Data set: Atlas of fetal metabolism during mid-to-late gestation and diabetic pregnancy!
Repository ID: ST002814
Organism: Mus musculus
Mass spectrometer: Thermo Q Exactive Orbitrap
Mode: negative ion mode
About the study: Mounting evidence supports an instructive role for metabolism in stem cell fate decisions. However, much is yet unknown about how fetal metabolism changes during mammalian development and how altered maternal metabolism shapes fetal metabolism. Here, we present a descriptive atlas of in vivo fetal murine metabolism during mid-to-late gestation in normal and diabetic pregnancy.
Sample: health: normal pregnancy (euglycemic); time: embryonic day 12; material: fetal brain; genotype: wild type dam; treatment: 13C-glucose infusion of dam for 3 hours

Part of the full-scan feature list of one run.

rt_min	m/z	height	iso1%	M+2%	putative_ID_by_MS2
1.39	885.5437	5.1e6	51	24
1.39	834.5238	2.9e6	54	-	C46H78NO10P [M-H]-
1.39	883.5286	2.9e6	47	-
1.39	810.5243	1.6e6	52	-
1.39	760.5098	1.3e6	40	36
1.39	786.5248	9.8e5	45	-
1.39	857.5132	9.0e5	55	-
1.39	747.5131	7.9e5	-	-
1.39	838.5551	7.3e5	50	-
1.39	806.4928	5.4e5	62	-
1.39	788.5402	4.9e5	63	-
1.39	782.4923	2.8e5	49	-
1.39	773.5282	2.6e5	75	-
1.39	784.5074	2.4e5	55	-
1.44	764.5165	8.4e5	49	-
1.44	748.5220	7.8e5	49	-
1.44	722.5088	5.3e5	43	-
1.44	746.5080	5.1e5	-	-
1.44	808.5073	4.2e5	-	-
1.44	738.5030	3.9e5	46	-
1.44	832.5083	3.7e5	81	-
1.44	469.2459	3.6e5	-	-
1.44	732.4778	3.5e5	-	-
1.44	758.4925	3.2e5	50	-
1.44	772.5236	3.1e5	-	-
1.44	547.2358	2.8e5	-	-
1.48	485.2791	1.5e8	32	5
1.48	547.2791	4.1e7	33	7
1.48	697.2866	4.6e6	40	9
1.48	339.1975	2.6e6	20	5
1.48	818.5503	1.9e6	45	-
1.48	653.2969	1.2e6	37	11
1.48	842.5495	9.0e5	51	-
1.48	844.5641	7.2e5	51	-
1.48	311.2936	6.6e5	22	-
1.48	868.5644	6.4e5	40	-
1.48	470.2540	5.1e5	26	-
1.48	283.2755	4.3e5	-	-
1.48	866.5491	4.1e5	68	-
1.48	313.0767	3.8e5	-	-
1.48	767.5221	3.7e5	-	-
1.48	121.3205	3.5e5	-	-
1.48	283.3095	3.0e5	-	-
1.48	283.1342	2.3e5	-	-
1.53	283.2623	1.1e8	19	2
1.53	325.1820	6.2e6	20	5
1.53	311.1666	5.7e6	20	4
1.53	281.2473	3.6e6	20	22
1.53	792.5345	3.2e6	46	27
1.53	820.5655	2.3e6	52	17
1.53	297.1509	1.3e6	17	-
1.53	269.2470	1.2e6	24	-
1.53	790.5179	8.3e5	45	-
1.53	327.2304	8.2e5	24	29
1.53	255.1876	8.1e5	-	-
1.53	846.5811	7.5e5	46	29
1.53	485.2502	7.4e5	35	-
1.53	303.2312	7.1e5	30	-
1.53	279.2315	6.5e5	-	-
1.53	255.2450	6.3e5	-	-
1.53	265.1464	5.8e5	-	-
1.53	485.4002	4.8e5	32	-
1.53	870.5808	4.4e5	-	-
1.53	326.2678	3.2e5	-	-
1.53	840.5330	3.1e5	54	-
1.53	70.8156	2.6e5	-	-
1.53	293.1768	2.5e5	-	-
1.53	297.2776	2.4e5	-	-
1.58	255.2312	1.3e8	17	2
1.58	227.1999	1.1e8	14	1
1.58	447.1313	3.4e6	22	-
1.58	357.2987	2.9e6	26	-
1.58	297.2416	1.8e6	22	-
1.58	280.2132	1.6e6	-	-
1.58	269.2106	1.3e6	17	-
1.58	241.2155	1.2e6	-	-
1.58	449.1475	1.2e6	27	-
1.58	384.3094	1.0e6	27	-
1.58	253.2157	9.0e5	18	80
1.58	329.2671	8.3e5	25	18
1.58	239.0579	8.0e5	-	-
1.58	401.2880	7.1e5	29	-
1.58	400.3037	6.4e5	23	-
1.58	283.2124	6.3e5	-	-
1.58	283.3159	6.1e5	22	-
1.58	299.2571	5.1e5	-	-
1.58	271.2259	5.0e5	-	-
1.58	280.1366	4.7e5	-	-
1.58	816.5336	3.9e5	49	-
1.58	280.2880	3.9e5	-	-
1.58	298.2366	3.6e5	-	-
1.58	280.3015	3.5e5	-	-
1.58	280.3235	3.3e5	-	-
1.58	280.3857	3.2e5	-	-
1.58	283.2270	2.9e5	-	-
1.58	374.1981	2.8e5	-	-
1.58	311.2207	2.4e5	-	-
1.58	371.2776	2.3e5	-	-
1.62	280.2627	2.5e8	20	2
1.62	278.2472	2.4e7	19	7
